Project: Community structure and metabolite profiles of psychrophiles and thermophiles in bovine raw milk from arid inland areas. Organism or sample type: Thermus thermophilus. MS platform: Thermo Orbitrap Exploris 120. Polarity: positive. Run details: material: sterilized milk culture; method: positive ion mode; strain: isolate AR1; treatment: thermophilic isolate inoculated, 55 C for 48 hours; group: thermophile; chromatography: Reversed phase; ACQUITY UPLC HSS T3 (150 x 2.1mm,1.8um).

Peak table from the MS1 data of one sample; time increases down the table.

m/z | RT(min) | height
145.9858 | 5.72 | 4.2e4
873.4860 | 5.72 | 4.2e4
180.0659 | 5.72 | 3.9e4
579.3906 | 5.72 | 1.1e5
711.4320 | 5.72 | 1.0e5
299.2013 | 5.72 | 6.8e4
378.9433 | 5.72 | 4.1e4
741.4429 | 5.72 | 3.9e4
213.1489 | 5.72 | 3.7e4
139.9881 | 5.72 | 2.7e5
518.4051 | 5.72 | 7.5e4
423.2362 | 5.72 | 5.4e4
350.0463 | 5.72 | 5.0e4
555.4378 | 5.72 | 4.9e4
721.4763 | 5.72 | 4.2e4
210.1857 | 5.72 | 3.8e4
177.0550 | 5.73 | 1.3e5
141.9836 | 5.73 | 1.3e5
223.0969 | 5.73 | 6.3e4
235.1331 | 5.73 | 4.9e4
345.6047 | 5.73 | 3.7e5
277.1435 | 5.73 | 4.4e4
302.3060 | 5.74 | 1.4e5
251.0006 | 5.74 | 1.3e5
177.1277 | 5.74 | 6.2e4
113.0599 | 5.74 | 6.0e4
679.5629 | 5.74 | 4.8e4
344.3165 | 5.74 | 1.8e5
311.1859 | 5.74 | 1.8e5
317.1369 | 5.74 | 1.6e5
300.2903 | 5.74 | 1.1e5
252.9977 | 5.74 | 8.2e4
585.4841 | 5.74 | 5.0e4
955.5477 | 5.74 | 4.4e4
137.0460 | 5.74 | 4.3e4
217.1227 | 5.74 | 3.7e4
331.0028 | 5.75 | 2.1e5
293.2464 | 5.75 | 5.5e4
398.3094 | 5.75 | 6.9e4
339.1210 | 5.75 | 6.0e4
447.1982 | 5.76 | 3.1e5
475.2297 | 5.76 | 1.9e5
335.2208 | 5.76 | 1.2e5
256.3004 | 5.76 | 1.0e5
337.2169 | 5.76 | 4.0e4
425.3425 | 5.76 | 3.7e4
406.3299 | 5.76 | 2.1e5
219.1384 | 5.76 | 1.5e5
371.3285 | 5.76 | 7.0e4
317.2116 | 5.76 | 6.1e4
469.2958 | 5.76 | 4.8e4
574.3757 | 5.76 | 4.1e4
517.9035 | 5.77 | 1.2e5
495.3006 | 5.77 | 3.8e4
338.2675 | 5.77 | 8.5e4
181.0862 | 5.77 | 8.0e4
451.2850 | 5.77 | 7.7e4
251.1646 | 5.77 | 4.5e4
149.9882 | 5.77 | 3.7e4
296.2955 | 5.78 | 6.9e4
292.1034 | 5.78 | 4.1e4
418.3902 | 5.78 | 1.2e5
167.1070 | 5.78 | 8.9e4
219.1747 | 5.78 | 7.4e4
298.2747 | 5.78 | 6.5e4
524.3721 | 5.78 | 4.9e4
227.2010 | 5.78 | 3.8e4
286.3110 | 5.79 | 2.6e5
300.3267 | 5.79 | 1.4e5
237.6059 | 5.79 | 1.3e5
237.1070 | 5.79 | 8.0e4
466.2298 | 5.79 | 6.2e4
437.3124 | 5.79 | 4.5e4
283.1760 | 5.79 | 3.8e4
796.5705 | 5.79 | 3.3e5
563.1856 | 5.79 | 3.2e5
751.5126 | 5.79 | 2.6e5
558.2304 | 5.79 | 1.3e5
346.2736 | 5.79 | 1.1e5
184.0019 | 5.79 | 8.8e4
586.2616 | 5.79 | 7.9e4
257.6203 | 5.79 | 6.8e4
258.1195 | 5.79 | 5.8e4
274.0927 | 5.79 | 5.0e4
102.1279 | 5.79 | 4.7e4
824.6544 | 5.79 | 4.5e4
186.9870 | 5.79 | 4.3e4
178.1230 | 5.79 | 4.2e4
412.4159 | 5.79 | 3.9e4
119.0138 | 5.80 | 2.3e5
476.3245 | 5.80 | 1.4e5
407.3027 | 5.80 | 1.1e5
236.1066 | 5.80 | 1.0e5
434.3130 | 5.80 | 6.7e4
237.1854 | 5.80 | 6.1e4
291.1951 | 5.80 | 4.2e4
129.1025 | 5.80 | 3.8e4
580.5379 | 5.80 | 3.8e4
131.5337 | 5.80 | 2.4e5
387.1938 | 5.80 | 1.9e5
414.2161 | 5.80 | 1.6e5
409.1758 | 5.80 | 1.2e5
112.5199 | 5.80 | 8.8e4
361.2358 | 5.80 | 6.3e4
333.2054 | 5.80 | 6.1e4
143.0818 | 5.80 | 5.1e4
137.1076 | 5.80 | 4.8e4
145.9857 | 5.80 | 4.6e4
334.1139 | 5.80 | 4.4e4
463.3288 | 5.80 | 4.0e4
277.1783 | 5.81 | 1.4e5
449.3492 | 5.81 | 9.2e4
427.3578 | 5.81 | 4.0e4
812.6156 | 5.81 | 3.8e4
425.2154 | 5.81 | 5.8e4
908.5394 | 5.81 | 5.8e4
243.0842 | 5.81 | 4.0e4
302.1216 | 5.82 | 1.9e5
347.1709 | 5.82 | 1.4e5
657.2736 | 5.82 | 1.2e5
255.1960 | 5.82 | 8.0e4
369.1523 | 5.82 | 7.2e4
744.5551 | 5.82 | 6.8e4
259.1543 | 5.82 | 6.3e4
730.5388 | 5.82 | 4.2e4
318.3006 | 5.82 | 3.9e4
909.5488 | 5.82 | 5.9e4
119.0892 | 5.82 | 3.8e4
389.2324 | 5.83 | 4.7e4
209.1539 | 5.83 | 1.8e5
495.2954 | 5.83 | 1.1e5
700.4986 | 5.83 | 5.3e4
602.5242 | 5.83 | 4.6e4
353.2932 | 5.84 | 5.7e4
520.1408 | 5.84 | 3.8e4
330.5010 | 5.84 | 5.3e4
261.1814 | 5.84 | 4.8e4
667.5112 | 5.84 | 4.0e4
302.2695 | 5.84 | 3.8e4
255.5827 | 5.85 | 1.2e5
473.3156 | 5.85 | 8.3e4
516.2795 | 5.85 | 6.0e4
310.3111 | 5.85 | 4.8e4
490.3402 | 5.85 | 4.6e4
231.1246 | 5.85 | 4.2e4
717.4447 | 5.85 | 4.0e4
150.0269 | 5.85 | 3.9e4
397.2017 | 5.85 | 3.5e5
867.3725 | 5.85 | 2.7e5
295.1181 | 5.85 | 2.5e5
119.0835 | 5.85 | 2.0e5
208.0157 | 5.85 | 1.2e5
165.0760 | 5.85 | 1.0e5
554.2737 | 5.85 | 8.9e4
235.0693 | 5.85 | 8.1e4
812.4471 | 5.85 | 7.4e4
502.2802 | 5.85 | 6.6e4
476.2653 | 5.85 | 6.5e4
358.3322 | 5.85 | 6.1e4
510.1347 | 5.85 | 5.7e4
130.0865 | 5.85 | 5.5e4
280.0972 | 5.85 | 5.0e4
383.3681 | 5.85 | 4.3e4
253.1802 | 5.85 | 4.1e4
458.2544 | 5.86 | 2.9e5
473.2656 | 5.86 | 2.4e5
135.0806 | 5.86 | 2.1e5
446.2546 | 5.86 | 1.9e5
207.0179 | 5.86 | 1.3e5
299.1494 | 5.86 | 1.2e5
257.0822 | 5.86 | 1.2e5
672.4276 | 5.86 | 1.1e5
387.2154 | 5.86 | 8.8e4
100.5129 | 5.86 | 8.7e4
236.0697 | 5.86 | 8.3e4
531.2750 | 5.86 | 7.2e4
488.3015 | 5.86 | 7.1e4
518.1364 | 5.86 | 5.9e4
820.5341 | 5.86 | 5.4e4
137.1075 | 5.86 | 4.9e4
286.2748 | 5.86 | 4.3e4
319.0587 | 5.86 | 4.2e4
515.2762 | 5.86 | 1.5e5
256.5830 | 5.86 | 1.3e5
257.5820 | 5.86 | 7.0e4
372.3480 | 5.86 | 6.8e4
517.1372 | 5.86 | 5.8e4
515.1361 | 5.86 | 5.2e4
411.3629 | 5.86 | 5.2e4
594.1595 | 5.86 | 4.7e4
221.9944 | 5.86 | 4.5e4
319.2271 | 5.86 | 4.3e4
766.5238 | 5.87 | 3.9e5
744.5436 | 5.87 | 2.4e5
236.5687 | 5.87 | 1.4e5
439.3903 | 5.87 | 8.8e4
455.1683 | 5.87 | 8.3e4
483.2500 | 5.87 | 8.2e4
154.9672 | 5.87 | 5.7e4
223.1696 | 5.87 | 5.6e4
